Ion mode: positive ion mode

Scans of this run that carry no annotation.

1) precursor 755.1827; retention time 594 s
• 755.1797 100
• 753.5578 11
• 753.1884 11
• 752.8734 5
• 751.8508 15
• 751.7285 5
• 751.5127 15
• 751.1818 31
• 735.8349 5
• 735.5033 10
• 706.8164 5
• 706.4653 5
• 706.1564 7
• 702.1414 5
• 438.2953 7
• 343.7714 5
• 137.0578 5
• 117.0888 13

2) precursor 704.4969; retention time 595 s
• 704.4956 19
• 702.8156 12
• 702.4817 35
• 702.1455 77
• 701.8144 98
• 701.4762 100
• 700.9437 9
• 687.1387 10
• 686.7947 16
• 563.3647 8
• 505.3264 8
• 447.2891 8
• 389.2532 12
• 325.2166 8
• 267.1762 8
• 157.1270 10
• 117.0902 19
• 101.0947 8

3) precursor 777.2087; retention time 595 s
• 775.5161 14
• 774.8623 27
• 774.5081 39
• 774.1877 36
• 755.1890 16
• 736.1340 13
• 722.1645 23
• 721.8299 35
• 721.4946 37
• 721.1614 100
• 720.8268 92
• 613.8986 11
• 497.8073 11
• 388.2487 14
• 326.8961 11
• 188.1444 11
• 175.1326 12
• 117.0896 13

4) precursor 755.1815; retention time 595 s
• 755.1804 100
• 753.5303 13
• 753.1979 7
• 752.5209 4
• 752.1662 7
• 751.5128 14
• 751.1746 24
• 750.8477 4
• 736.1823 5
• 735.8447 7
• 735.5076 6
• 720.8380 4
• 687.4745 4
• 611.4476 4
• 505.3336 5
• 389.2469 5
• 101.0784 4
• 99.0809 5

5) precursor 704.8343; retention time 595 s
• 704.8300 14
• 702.8071 21
• 702.4778 36
• 702.1436 70
• 701.8079 100
• 701.4756 55
• 687.1287 22
• 621.4088 15
• 563.3754 14
• 505.3359 20
• 387.2358 15
• 244.1657 12
• 233.1715 13
• 175.1324 21
• 157.1255 13
• 117.0898 37
• 115.0744 20
• 99.0798 17

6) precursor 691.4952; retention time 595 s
• 689.7333 9
• 689.5186 10
• 689.4648 16
• 689.2128 27
• 688.9584 17
• 688.8200 18
• 688.4745 25
• 688.1369 50
• 687.9906 8
• 687.8071 100
• 687.4725 49
• 687.1399 13
• 621.4354 8
• 619.4032 9
• 215.1410 12
• 175.1277 12
• 157.1038 10
• 108.0863 8

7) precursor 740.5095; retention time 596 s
• 740.5108 100
• 738.7898 13
• 737.4840 17
• 737.1718 62
• 736.8387 90
• 736.4994 94
• 736.1644 23
• 721.4744 17
• 721.1483 20
• 720.8229 31
• 687.4684 25
• 687.1437 49
• 686.8051 39
• 612.4207 12
• 562.3610 11
• 438.7911 12
• 228.1549 12
• 157.1186 15

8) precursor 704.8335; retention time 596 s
• 704.8308 18
• 702.8190 11
• 702.4858 25
• 702.1460 45
• 701.8105 79
• 701.4784 100
• 563.3833 12
• 447.2851 14
• 273.1918 15
• 267.1743 17
• 244.1681 14
• 166.1272 11
• 137.1057 12
• 117.0903 27
• 115.0735 12
• 108.0837 13
• 101.0930 12
• 99.0793 20

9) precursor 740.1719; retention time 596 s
• 740.1664 53
• 738.5267 8
• 737.5249 9
• 737.4988 10
• 737.1642 17
• 736.8349 41
• 736.5057 100
• 736.1693 61
• 735.8322 10
• 721.8165 7
• 721.4923 7
• 721.1497 10
• 720.8303 8
• 687.1301 10
• 686.8029 20
• 466.3117 6
• 117.0924 6
• 99.0780 9

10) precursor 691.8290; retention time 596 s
• 689.4521 33
• 689.2140 31
• 688.9814 20
• 688.4663 32
• 688.1401 100
• 687.8015 54
• 652.7026 12
• 639.4270 11
• 582.3930 11
• 555.3637 12
• 447.2995 15
• 253.8444 17
• 215.1510 20
• 195.1499 25
• 175.1322 18
• 137.1093 14
• 108.0848 12
• 81.0307 12

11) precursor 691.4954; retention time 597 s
• 689.7086 14
• 689.4518 14
• 689.2031 15
• 688.9914 13
• 688.5008 12
• 688.4637 18
• 688.1447 32
• 687.8068 100
• 687.4731 35
• 687.1419 11
• 505.3362 21
• 447.2861 11
• 215.1468 18
• 175.1332 11
• 137.1065 23
• 117.0918 26
• 99.0785 10
• 81.0305 11

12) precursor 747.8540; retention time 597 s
• 746.2547 27
• 745.8379 28
• 745.5001 100
• 745.1801 51
• 745.0597 31
• 744.8382 64
• 721.8220 39
• 721.4991 47
• 621.4168 39
• 563.3867 34
• 482.3101 26
• 475.2916 35
• 438.2852 28
• 247.8283 35
• 215.1418 28
• 175.1315 26
• 117.0891 26
• 89.0593 29

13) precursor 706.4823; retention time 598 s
• 706.4827 100
• 704.8331 2
• 704.5027 2
• 703.4861 1
• 621.4155 2
• 563.3786 1
• 496.3312 1
• 447.2971 1
• 409.2667 1
• 389.2541 1
• 325.2205 1
• 305.8767 1
• 186.1195 1
• 175.1352 1
• 166.1283 1
• 157.1220 2
• 117.0898 1
• 108.0845 1

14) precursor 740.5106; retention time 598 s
• 740.5022 100
• 738.5063 9
• 738.1786 8
• 737.4886 11
• 737.1613 9
• 736.8434 18
• 736.7312 10
• 736.5054 27
• 736.1683 8
• 721.4921 10
• 721.1780 9
• 720.8315 26
• 687.4675 14
• 687.1242 12
• 686.8038 12
• 495.8301 10
• 438.3101 8
• 201.1283 7

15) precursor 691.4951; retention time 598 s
• 689.9623 14
• 689.4868 21
• 689.1969 14
• 688.9510 13
• 688.4737 24
• 688.1397 48
• 687.8034 100
• 680.4440 15
• 563.3782 17
• 447.2891 17
• 331.2125 14
• 293.2000 15
• 186.1252 20
• 137.1103 15
• 117.0896 24
• 108.0858 27
• 99.0795 18
• 81.0315 23

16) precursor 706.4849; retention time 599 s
• 706.4828 100
• 704.8316 1
• 704.5006 4
• 703.4866 1
• 621.4253 1
• 467.3076 1
• 438.2881 1
• 409.2699 1
• 389.2583 1
• 286.8611 1
• 267.1843 1
• 247.8293 2
• 244.1666 1
• 215.1470 1
• 186.1251 1
• 117.0890 1
• 101.0950 2
• 87.0448 1

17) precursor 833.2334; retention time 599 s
• 833.2277 100
• 831.6537 15
• 831.5841 26
• 831.2632 15
• 830.5656 20
• 829.6109 29
• 829.2128 21
• 825.5637 14
• 813.9561 13
• 813.5505 14
• 769.8594 19
• 754.8512 26
• 721.4949 18
• 720.8286 20
• 706.1417 13
• 224.1734 12
• 206.1462 20
• 173.0785 37

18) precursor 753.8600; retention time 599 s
• 753.8599 20
• 751.8458 11
• 751.5015 26
• 751.1841 21
• 750.8459 44
• 750.5125 100
• 750.1741 92
• 735.8225 12
• 433.2805 14
• 389.2816 11
• 375.2331 9
• 309.1062 10
• 233.1750 15
• 215.1533 9
• 157.1229 15
• 117.0899 21
• 115.0730 14
• 101.0948 11

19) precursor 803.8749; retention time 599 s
• 803.8823 100
• 802.2438 14
• 801.5468 17
• 800.8533 13
• 800.5411 24
• 800.2103 54
• 800.0619 21
• 799.8793 69
• 799.5416 51
• 784.1959 14
• 750.1784 12
• 740.2140 11
• 680.4543 11
• 658.9445 10
• 569.3921 10
• 344.2213 10
• 117.0897 15
• 87.0801 14

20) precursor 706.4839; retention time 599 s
• 706.4842 100
• 704.8207 1
• 704.4954 4
• 679.4617 1
• 438.2908 1
• 409.2646 1
• 389.2616 1
• 380.2458 1
• 325.2248 1
• 267.1795 1
• 247.8288 1
• 235.1613 1
• 186.1259 2
• 175.1324 1
• 157.1201 1
• 137.1068 1
• 117.0900 2
• 108.0839 1

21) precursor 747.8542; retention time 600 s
• 746.1615 51
• 746.0398 51
• 745.8328 44
• 745.4958 92
• 745.1564 100
• 744.8375 68
• 723.5286 39
• 721.8229 52
• 721.4915 88
• 721.1613 53
• 569.3846 50
• 505.3298 43
• 466.3020 50
• 447.2950 47
• 380.2428 41
• 233.1752 45
• 99.0810 45
• 87.0435 66

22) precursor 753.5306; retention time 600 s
• 751.8461 12
• 751.1801 44
• 750.8384 59
• 750.5074 100
• 750.1703 68
• 750.0092 14
• 749.8488 20
• 749.5037 17
• 720.4890 11
• 719.9405 12
• 706.8138 16
• 706.4850 19
• 706.1435 16
• 682.0766 11
• 587.4720 11
• 379.7542 11
• 291.2122 11
• 157.1255 12

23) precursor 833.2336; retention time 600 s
• 833.2254 100
• 831.5833 12
• 831.2097 7
• 831.0530 7
• 830.0735 7
• 829.5789 19
• 829.2201 13
• 828.9017 14
• 813.8696 7
• 784.5292 8
• 769.8579 10
• 754.8445 13
• 677.4487 7
• 536.4531 8
• 519.3464 8
• 223.0978 7
• 196.1544 9
• 173.0790 42

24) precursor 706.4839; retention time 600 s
• 706.4838 100
• 704.8268 2
• 704.5018 5
• 679.4587 1
• 621.4170 1
• 563.3719 1
• 554.3654 1
• 503.3216 1
• 447.2939 1
• 409.2689 1
• 325.2197 1
• 267.1773 1
• 233.1746 1
• 215.1464 1
• 186.1235 3
• 117.0915 1
• 108.0842 1
• 99.0773 1

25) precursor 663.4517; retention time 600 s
• 663.4457 100
• 661.4508 23
• 608.3840 19
• 607.3762 26
• 552.3361 26
• 551.3264 61
• 497.2691 13
• 496.2685 39
• 495.2680 72
• 488.3011 14
• 440.2126 30
• 439.2006 59
• 384.1410 21
• 383.1379 57
• 328.0793 24
• 327.0745 26
• 251.0391 15
• 214.1305 14

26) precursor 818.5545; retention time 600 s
• 818.5524 100
• 816.8846 16
• 816.7743 11
• 815.5561 16
• 814.6291 9
• 814.5497 21
• 814.2147 15
• 721.1567 9
• 707.4698 10
• 707.1409 11
• 706.8317 8
• 706.4812 19
• 706.1565 10
• 467.3149 8
• 233.1791 15
• 101.0941 9
• 87.0442 9
• 81.0705 9

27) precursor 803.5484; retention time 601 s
• 803.5429 100
• 801.8763 7
• 800.5596 14
• 800.2040 16
• 800.0577 10
• 799.8747 93
• 799.5407 87
• 799.2056 49
• 784.1851 16
• 762.5059 7
• 755.1719 8
• 751.1802 9
• 745.4915 8
• 741.5441 8
• 723.4567 8
• 706.4812 12
• 175.1348 7
• 117.0915 7

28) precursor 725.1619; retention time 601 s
• 725.1602 8
• 722.4938 9
• 722.2314 5
• 722.1543 27
• 721.8255 73
• 721.4919 100
• 721.1587 46
• 706.8176 5
• 706.4912 7
• 687.4410 6
• 686.4434 30
• 685.4364 76
• 664.4565 5
• 663.4537 9
• 607.3828 4
• 551.3287 5
• 496.2668 4
• 439.2009 4

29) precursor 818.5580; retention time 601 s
• 818.5552 100
• 816.8910 5
• 816.0604 5
• 815.5462 8
• 814.8918 12
• 814.5690 13
• 814.2277 9
• 811.5294 4
• 769.5513 7
• 740.5126 6
• 736.8440 5
• 706.4927 5
• 706.1509 11
• 678.1522 4
• 445.2585 5
• 383.1431 4
• 293.2035 4
• 115.0759 7

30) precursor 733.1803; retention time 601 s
• 731.4786 51
• 731.1517 100
• 730.8251 65
• 730.4911 86
• 730.1540 89
• 726.4724 38
• 707.1468 59
• 706.8155 76
• 706.4891 84
• 706.1449 55
• 688.4504 61
• 516.8394 50
• 460.8134 47
• 447.2896 39
• 344.9263 70
• 243.1545 38
• 206.1356 50
• 117.0883 54
